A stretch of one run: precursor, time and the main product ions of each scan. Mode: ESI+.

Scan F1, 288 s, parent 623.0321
# top
540.0032, 623.0317
# high
393.9622, 455.9815, 475.9885, 477.9840, 558.0143
# mid
289.9284, 331.9415, 351.9470, 413.9698, 415.9648, 457.9795, 541.0065

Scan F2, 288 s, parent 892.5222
# top
892.5218
# mid
745.4503
# low
235.1259, 320.1468, 348.2153, 433.2310, 438.2821, 461.3050, 462.3082, 477.2976, 573.3619, 574.3969, 746.4498, 747.4503

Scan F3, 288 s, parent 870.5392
# top
320.1477, 325.1995, 438.2892
# high
86.0570, 155.0536, 321.1491, 439.2975
# mid
223.0852, 297.2023, 326.2024, 433.2329, 551.3779
# low
434.2418, 552.3678

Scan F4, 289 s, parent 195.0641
# top
138.0353
# high
110.0360, 195.0639
# mid
83.0206, 109.0045, 123.0095
# low
111.0190, 139.0386

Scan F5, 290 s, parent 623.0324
# top
540.0035, 623.0317
# high
393.9621, 455.9828, 475.9885, 477.9847, 558.0142
# mid
289.9277, 331.9426, 351.9482, 353.9445, 413.9701, 415.9654, 541.0076

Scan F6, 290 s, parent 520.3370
# top
184.0483
# high
104.0704
# mid
86.0564, 124.9681, 185.0513, 357.1376, 520.3382
# low
98.9462, 105.0731, 120.0474, 128.9189, 138.0350, 166.0348, 258.0950

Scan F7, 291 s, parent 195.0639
# top
138.0354
# high
110.0362, 195.0639
# mid
83.0200, 123.0099
# low
69.0012, 109.0045, 139.0375

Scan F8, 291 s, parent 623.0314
# top
540.0032, 623.0317
# high
393.9622, 455.9814, 475.9888, 477.9834, 558.0143
# mid
289.9286, 331.9413, 351.9488, 413.9694, 415.9647, 457.9782, 541.0047

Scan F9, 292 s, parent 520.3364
# top
184.0480
# mid
104.0703, 163.0120, 169.0718, 195.0647, 357.1374, 502.3261, 520.3334
# low
86.0560, 129.0677, 347.1675

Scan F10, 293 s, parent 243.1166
# top
98.9384, 116.9520
# high
134.9646
# mid
120.0479, 152.9795, 154.0456, 243.1167
# low
70.0245, 84.0401, 124.0525, 157.9895

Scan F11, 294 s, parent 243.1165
# top
98.9382
# high
116.9519
# mid
120.0470, 124.0549, 134.9649, 152.9801, 154.0465
# low
98.0214, 103.0209, 139.9730, 155.0523, 172.0875, 176.9779, 243.1183

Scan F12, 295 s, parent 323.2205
# top
209.1425
# high
323.2211
# mid
104.9564, 194.1205, 210.1430, 261.1290, 277.2108
# low
84.0444, 120.0468, 263.1453

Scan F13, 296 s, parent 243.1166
# top
98.9380
# high
116.9515
# mid
120.0479, 124.0534, 134.9658, 152.9787, 154.0455
# low
86.0562, 158.9695

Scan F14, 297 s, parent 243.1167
# top
98.9383
# high
116.9520, 134.9659
# mid
120.0487, 154.0451
# low
84.0408, 98.0230, 124.0545, 139.9734, 152.9769

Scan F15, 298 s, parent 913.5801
# top
913.5809
# mid
366.2660, 479.3527, 800.4875
# low
195.0632, 228.9634, 253.1719, 320.1483, 367.2714, 478.3096, 592.4360, 801.5001

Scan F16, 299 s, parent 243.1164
# top
98.9383
# high
116.9516, 134.9653
# mid
120.0462, 124.0534, 152.9777, 154.0446
# low
102.9319, 139.9711

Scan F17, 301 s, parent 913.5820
# top
913.5801
# mid
800.4901
# low
229.1256, 801.5021

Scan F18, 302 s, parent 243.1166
# top
98.9382
# high
116.9521
# mid
120.0481, 124.0534, 134.9654, 148.0573, 152.9800, 154.0459
# low
98.0230, 120.9476

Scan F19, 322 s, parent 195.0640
# top
138.0354
# high
110.0361, 195.0630
# mid
83.0203, 109.0041, 123.0099
# low
69.0020, 81.0048, 139.0404, 154.0443

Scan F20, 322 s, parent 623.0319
# top
540.0029, 623.0306
# high
393.9610, 455.9812, 475.9896, 477.9846, 558.0138
# mid
289.9286, 331.9410, 351.9507, 413.9695, 415.9655, 457.9794, 541.0051

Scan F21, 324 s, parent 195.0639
# top
138.0353
# high
110.0358, 195.0639
# mid
83.0205, 123.0099
# low
109.0046, 111.0215, 139.0382

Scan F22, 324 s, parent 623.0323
# top
540.0032, 623.0313
# high
393.9623, 475.9890, 477.9854, 558.0143
# mid
289.9289, 331.9416, 351.9488, 413.9684, 415.9651, 455.9820, 457.9794, 541.0071

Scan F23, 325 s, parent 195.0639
# top
138.0353
# high
110.0357, 195.0641
# mid
83.0213, 109.0042, 123.0095
# low
98.0228, 111.0202, 139.0379, 154.0441

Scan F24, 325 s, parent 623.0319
# top
540.0035, 623.0320
# high
393.9617, 455.9818, 475.9880, 477.9834, 558.0160
# mid
289.9251, 331.9410, 351.9479, 413.9689, 415.9658, 457.9770, 541.0075

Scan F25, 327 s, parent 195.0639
# top
138.0351
# high
110.0357, 195.0640
# mid
83.0202, 123.0101
# low
81.0042, 98.0245, 109.0042, 139.0371

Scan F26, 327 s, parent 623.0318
# top
540.0035, 623.0311
# high
393.9616, 455.9815, 475.9884, 477.9844, 558.0140
# mid
289.9282, 331.9419, 351.9485, 413.9698, 415.9638, 457.9777, 541.0058

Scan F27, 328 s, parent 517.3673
# top
517.3669
# mid
104.9562, 186.9706
# low
128.9218, 188.9454, 268.9807, 349.1698

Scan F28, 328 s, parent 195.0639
# top
138.0353
# high
110.0362, 195.0638
# mid
83.0201, 123.0093
# low
109.0046, 139.0396

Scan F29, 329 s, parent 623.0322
# top
540.0032, 623.0323
# high
393.9624, 455.9818, 475.9897, 477.9841, 558.0135
# mid
289.9290, 331.9430, 351.9474, 413.9690, 415.9646, 457.9776, 541.0062

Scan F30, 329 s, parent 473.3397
# top
473.3402
# high
251.0289, 307.0952
# mid
252.0319, 363.1606, 364.1688
# low
104.9548, 195.0659, 224.9245

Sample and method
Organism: Paenibacillus
MS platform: impact HD
Study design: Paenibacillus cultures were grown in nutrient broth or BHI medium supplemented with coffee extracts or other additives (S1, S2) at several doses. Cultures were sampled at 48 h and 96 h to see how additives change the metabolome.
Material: bacterial culture extract
Time: 96 h
Medium: Nutrient Broth
Treatment: coffee extract
Title: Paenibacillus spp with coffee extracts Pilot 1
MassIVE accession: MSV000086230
